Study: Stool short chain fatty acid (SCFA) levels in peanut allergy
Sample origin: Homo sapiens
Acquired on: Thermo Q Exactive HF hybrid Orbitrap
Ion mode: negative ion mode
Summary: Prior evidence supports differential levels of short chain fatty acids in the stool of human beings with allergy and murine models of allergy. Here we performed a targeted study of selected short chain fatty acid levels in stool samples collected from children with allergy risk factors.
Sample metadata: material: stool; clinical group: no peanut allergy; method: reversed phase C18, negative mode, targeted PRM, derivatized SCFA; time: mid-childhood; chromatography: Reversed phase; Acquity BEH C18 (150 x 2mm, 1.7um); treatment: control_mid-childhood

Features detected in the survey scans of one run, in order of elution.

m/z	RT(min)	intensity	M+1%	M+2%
218.9468	4.30	1.1e4	-	-
288.9366	4.30	1.6e4	-	-
348.8595	4.30	1.3e4	-	-
353.8962	4.31	2.8e4	-	-
273.8774	4.31	2.0e4	-	-
232.9442	4.31	1.8e4	-	-
183.0670	4.31	1.5e4	-	-
283.0951	4.31	1.2e4	-	-
167.8359	4.31	1.9e4	-	-
201.0413	4.31	1.6e4	-	-
244.8505	4.31	1.4e4	-	-
252.9034	4.31	1.4e4	-	-
239.1287	4.31	1.3e4	-	-
296.9429	4.31	1.1e4	-	-
169.8328	4.31	1.5e4	-	-
211.0389	4.32	1.3e4	-	-
154.9415	4.33	1.7e4	-	-
199.0720	4.33	1.5e4	-	-
274.9372	4.33	1.5e4	-	-
307.1162	4.34	1.1e4	-	-
182.9210	4.35	4.2e4	-	-
158.0562	4.35	3.6e4	-	-
195.0018	4.35	2.2e4	-	-
259.8162	4.35	1.9e4	-	-
174.0512	4.35	1.7e4	-	-
172.0356	4.35	1.7e4	-	-
228.0988	4.35	1.4e4	-	-
232.9264	4.35	1.7e4	-	-
333.0955	4.35	1.5e4	-	-
194.0929	4.35	1.2e4	-	-
194.0759	4.35	1.4e4	-	-
215.0337	4.36	2.2e4	-	-
190.9750	4.36	1.6e4	-	-
249.0740	4.36	1.4e4	-	-
187.0386	4.36	1.3e4	-	-
158.0562	4.37	3.5e4	-	-
161.0559	4.38	2.0e4	-	-
225.0893	4.38	1.8e4	-	-
183.0769	4.38	1.7e4	-	-
331.1163	4.38	1.4e4	-	-
248.9000	4.39	1.5e4	-	-
166.0726	4.40	1.6e4	-	-
268.8798	4.40	1.4e4	-	-
273.0744	4.40	1.8e4	-	-
271.0686	4.40	1.4e4	-	-
161.0555	4.41	2.0e4	-	-
267.1100	4.41	1.9e4	-	-
156.0292	4.41	1.6e4	-	-
176.9597	4.42	1.3e4	-	-
328.1166	4.42	2.2e4	-	-
227.0683	4.42	1.7e4	-	-
199.0724	4.42	1.5e4	-	-
158.0562	4.43	3.8e4	-	-
228.0988	4.43	1.8e4	-	-
186.0420	4.43	1.7e4	-	-
238.9315	4.43	1.6e4	-	-
312.1217	4.43	1.4e4	-	-
286.0948	4.43	1.4e4	-	-
284.0900	4.43	1.3e4	-	-
188.0670	4.43	2.7e4	-	-
232.9265	4.43	1.4e4	-	-
179.0223	4.43	1.3e4	-	-
182.9211	4.44	2.4e4	-	-
161.0558	4.44	2.2e4	-	-
156.0770	4.44	1.7e4	-	-
294.9534	4.44	1.5e4	-	-
200.9648	4.44	1.5e4	-	-
225.9555	4.45	1.7e4	-	-
228.0523	4.45	1.7e4	-	-
388.8741	4.45	1.6e4	-	-
174.0512	4.45	2.1e4	-	-
254.0783	4.45	1.7e4	-	-
269.1159	4.45	1.6e4	-	-
288.9367	4.45	1.6e4	-	-
302.0897	4.45	1.5e4	-	-
150.9460	4.46	1.9e4	-	-
225.0548	4.46	1.5e4	-	-
208.9339	4.46	2.1e4	-	-
161.0555	4.47	2.4e4	-	-
275.9061	4.47	1.7e4	-	-
215.0418	4.47	2.0e4	-	-
315.1214	4.47	1.9e4	-	-
179.0222	4.47	1.6e4	-	-
158.0561	4.47	3.7e4	-	-
307.0798	4.47	1.8e4	-	-
297.0840	4.48	1.5e4	-	-
188.0671	4.48	2.4e4	-	-
322.1159	4.48	1.9e4	-	-
221.0789	4.48	1.9e4	-	-
171.0768	4.48	1.7e4	-	-
192.0601	4.48	1.7e4	-	-
244.0942	4.49	1.7e4	-	-
206.1043	4.49	1.6e4	-	-
267.1100	4.49	1.6e4	-	-
161.0553	4.49	2.0e4	-	-
326.1009	4.49	1.8e4	-	-
275.8799	4.50	2.2e4	-	-
190.0197	4.50	1.9e4	-	-
212.9827	4.50	2.6e4	-	-
313.1058	4.50	2.1e4	-	-
